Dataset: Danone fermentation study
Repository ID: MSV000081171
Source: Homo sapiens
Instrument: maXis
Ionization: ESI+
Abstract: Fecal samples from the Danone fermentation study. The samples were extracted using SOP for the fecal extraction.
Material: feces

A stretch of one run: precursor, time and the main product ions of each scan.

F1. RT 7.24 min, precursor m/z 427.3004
[139.1484,4.8];
[151.0459,9.8];
[204.9268,6.6];
[220.9228,4.2];
[232.0827,5.3];
[313.1813,6.1];
[354.8813,4.5];
[380.1912,4.2];
[411.2911,6.1];
[421.8836,6.6];
[425.3641,5.3];
[427.3067,100.0]

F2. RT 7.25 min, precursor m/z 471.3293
[142.9476,4.9];
[164.9273,5.2];
[217.1636,7.3];
[251.0450,7.3];
[284.8776,6.8];
[339.9793,4.0];
[343.9496,5.6];
[374.1193,3.8];
[412.0653,8.2];
[417.6751,5.9];
[449.7970,3.8];
[455.3198,7.3];
[458.7631,5.2];
[471.3303,100.0]

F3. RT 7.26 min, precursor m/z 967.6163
[164.9263,3.7];
[468.7811,4.6];
[573.3572,4.1];
[790.0098,4.0];
[864.5759,4.1];
[896.6584,4.4];
[921.6127,9.8];
[922.6115,9.2];
[923.6182,7.1];
[946.3573,4.8];
[963.6798,8.7];
[964.6473,6.3];
[964.7035,4.0];
[967.6132,100.0]

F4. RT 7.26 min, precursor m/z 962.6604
[87.0460,44.6];
[140.9322,53.9];
[164.9260,40.0];
[203.1344,40.0];
[338.0993,55.4];
[341.2124,60.0];
[587.3820,38.5];
[612.7072,36.9];
[729.0156,36.9];
[772.9155,58.5];
[829.0098,40.0];
[833.5435,40.0];
[863.5955,43.1];
[921.6144,100.0]

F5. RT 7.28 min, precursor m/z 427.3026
[121.0639,5.4];
[295.1224,5.4];
[297.1538,5.1];
[369.8012,5.4];
[393.2585,7.8];
[399.0654,7.0];
[425.2935,26.0];
[425.3451,8.3];
[427.3050,100.0]

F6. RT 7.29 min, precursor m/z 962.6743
[87.0450,67.4];
[155.0067,27.0];
[244.0850,23.6];
[301.8539,24.7];
[416.0218,23.6];
[435.3984,23.6];
[454.9945,39.3];
[553.7299,27.0];
[628.7091,34.8];
[638.0253,28.1];
[763.4664,23.6];
[880.6023,29.2];
[921.6077,100.0];
[922.6159,69.7]

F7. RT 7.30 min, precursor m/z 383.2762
[103.0376,5.4];
[104.0654,6.4];
[203.1119,9.4];
[262.9229,8.2];
[266.8885,4.5];
[270.8623,6.2];
[282.2802,5.2];
[284.8961,5.2];
[300.8981,5.7];
[309.1488,6.7];
[334.0960,8.2];
[340.9533,6.4];
[381.2654,6.2];
[383.2782,100.0]

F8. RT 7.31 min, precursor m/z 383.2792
[164.9274,8.7];
[183.9759,3.1];
[204.9184,3.8];
[218.0666,3.8];
[266.8839,2.4];
[284.8525,4.7];
[284.8873,2.6];
[319.0302,2.9];
[343.1131,4.3];
[359.3195,4.4];
[367.3525,3.4];
[374.8398,5.4];
[381.2987,2.6];
[383.2790,100.0]

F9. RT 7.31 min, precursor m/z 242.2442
[85.0977,8.7];
[99.1211,19.6];
[142.9482,41.3];
[198.1019,12.0];
[200.2028,15.2];
[204.0731,12.0];
[217.9390,9.8];
[225.1449,10.9];
[231.9582,21.2];
[242.2476,100.0]

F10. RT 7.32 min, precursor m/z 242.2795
[115.9668,30.6];
[142.9159,38.7];
[142.9473,100.0];
[205.1243,29.0];
[235.9045,41.9]

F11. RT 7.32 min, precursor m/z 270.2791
[88.0760,8.5];
[142.9493,4.4];
[164.9215,8.5];
[174.1030,4.9];
[230.1400,4.9];
[235.2063,7.0];
[270.2810,100.0]

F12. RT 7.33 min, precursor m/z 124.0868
[84.0477,6.8];
[107.0602,8.2];
[124.0884,100.0]
